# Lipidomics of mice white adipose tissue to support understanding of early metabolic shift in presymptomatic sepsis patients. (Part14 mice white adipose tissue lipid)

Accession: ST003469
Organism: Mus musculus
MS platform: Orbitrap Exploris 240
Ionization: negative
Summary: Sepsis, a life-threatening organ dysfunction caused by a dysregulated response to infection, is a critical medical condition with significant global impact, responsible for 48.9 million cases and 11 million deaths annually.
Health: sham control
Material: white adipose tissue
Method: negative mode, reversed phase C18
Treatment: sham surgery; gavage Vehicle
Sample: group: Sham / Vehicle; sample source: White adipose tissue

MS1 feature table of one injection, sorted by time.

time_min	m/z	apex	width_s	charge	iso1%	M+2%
5.34	749.547	2.3e5	7	1	39	-
5.35	215.868	5.6e5	70	-	-	-
5.35	239.949	4.5e5	46	-	-	-
5.35	642.450	4.4e5	8	1	39	-
5.35	225.897	4.0e5	46	-	-	-
5.35	586.204	2.6e5	6	-	-	-
5.35	352.853	1.9e5	8	-	-	-
5.35	818.066	1.5e5	8	-	-	-
5.36	898.559	5.3e5	7	1	51	22
5.38	655.066	1.6e5	6	1	64	50
5.39	623.317	2.0e5	5	1	38	67
5.41	544.458	1.1e6	6	1	36	7
5.41	748.513	6.6e5	8	1	42	13
5.41	1007.148	6.3e5	5	1	83	86
5.41	534.429	5.1e5	6	1	34	32
5.41	612.445	2.7e5	6	1	43	-
5.41	877.147	2.0e5	5	1	51	-
5.41	633.346	1.9e5	5	1	39	34
5.42	842.128	1.2e6	5	1	70	43
5.42	803.105	1.2e6	7	1	73	60
5.42	814.040	6.1e5	5	1	57	51
5.42	704.466	5.3e5	6	1	41	13
5.42	956.152	4.6e5	5	1	84	83
5.42	1030.047	4.3e5	5	1	54	40
5.42	812.041	4.2e5	5	1	71	-
5.42	929.132	3.9e5	5	1	93	109
5.42	498.452	3.7e5	5	1	43	-
5.42	1028.049	3.6e5	5	1	72	-
5.42	820.072	2.5e5	6	1	58	-
5.42	1038.078	2.4e5	5	1	86	75
5.42	785.180	2.3e5	5	1	63	65
5.42	830.105	2.2e5	5	-	-	-
5.42	741.213	2.1e5	5	1	65	-
5.42	939.160	1.8e5	6	1	71	79
5.42	872.052	1.6e5	5	1	46	86
5.42	856.180	1.6e5	5	1	79	68
5.43	561.448	2.6e5	7	1	45	-
5.43	846.154	2.5e5	6	1	82	98
5.43	876.148	2.2e5	7	-	-	-
5.43	884.051	1.9e5	7	1	60	-
5.43	882.080	1.7e5	5	1	70	-
5.44	297.047	4.9e5	12	-	-	-
5.46	849.110	3.2e5	5	1	75	65
5.50	987.476	3.2e5	6	1	61	-
5.51	925.505	5.4e5	5	1	50	-
5.51	1055.464	1.8e5	6	1	53	-
5.53	219.845	9.5e5	74	-	-	-
5.53	798.528	7.5e5	7	1	44	15
5.53	371.066	3.0e5	12	1	33	-
5.53	504.135	1.9e5	32	-	-	-
5.53	556.457	1.7e5	5	1	40	-
5.54	730.178	4.8e5	11	-	-	-
5.54	953.121	4.1e5	8	1	88	105
5.54	718.480	2.2e5	7	-	-	-
5.54	492.109	1.8e5	29	-	-	-
5.55	859.115	9.9e5	6	1	76	70
5.55	729.178	5.7e5	12	-	-	-
5.55	203.087	4.4e5	7	-	-	-
5.55	870.001	3.8e5	5	1	57	48
5.55	815.139	3.5e5	5	1	74	53
5.55	902.113	3.3e5	9	1	75	63
5.55	653.088	3.0e5	5	1	63	49
5.55	868.003	3.0e5	6	1	82	-
5.55	886.063	1.7e5	5	1	65	-
5.55	833.034	1.7e5	5	-	-	-
5.55	938.043	1.6e5	5	1	71	67
5.56	671.099	2.6e5	6	1	67	49
5.56	255.822	2.2e5	40	-	-	-
5.56	381.337	1.6e5	17	-	-	-
5.57	642.450	5.0e5	10	1	48	14
5.57	257.819	2.4e5	39	-	-	-
5.57	494.106	2.0e5	28	-	-	-
5.58	210.950	6.1e5	76	-	-	-
5.58	256.955	5.2e5	76	-	-	-
5.58	731.176	3.2e5	12	-	-	-
5.58	263.889	1.8e5	39	-	-	-
5.58	819.136	1.6e5	7	1	81	45
5.59	229.874	2.7e5	69	-	-	-
5.60	775.532	5.4e5	20	-	-	-
5.60	760.453	3.8e5	7	1	50	-
5.60	822.423	2.7e5	7	1	41	-
5.60	890.410	1.6e5	8	1	52	-
5.63	512.166	1.9e5	47	-	-	-
5.65	544.173	5.5e5	6	1	33	98
5.65	554.201	2.0e5	7	1	37	64
5.65	548.167	1.8e5	6	1	33	-
5.66	874.560	7.0e5	12	-	-	-
5.66	1038.077	5.7e5	6	1	79	67
5.66	221.025	4.4e5	71	-	-	-
5.66	849.111	4.2e5	6	1	76	65
5.67	1007.148	8.6e5	7	1	81	87
5.67	956.155	5.9e5	6	1	81	76
5.67	1028.049	4.4e5	7	1	82	106
5.67	929.132	3.5e5	8	1	84	107
5.67	1011.130	3.2e5	7	1	47	-
5.67	951.521	2.6e5	6	1	46	21
5.67	598.205	2.1e5	8	1	41	94
5.67	608.234	1.6e5	5	1	29	54
5.68	271.921	1.7e5	39	-	-	-
5.69	875.563	4.0e5	12	1	31	-
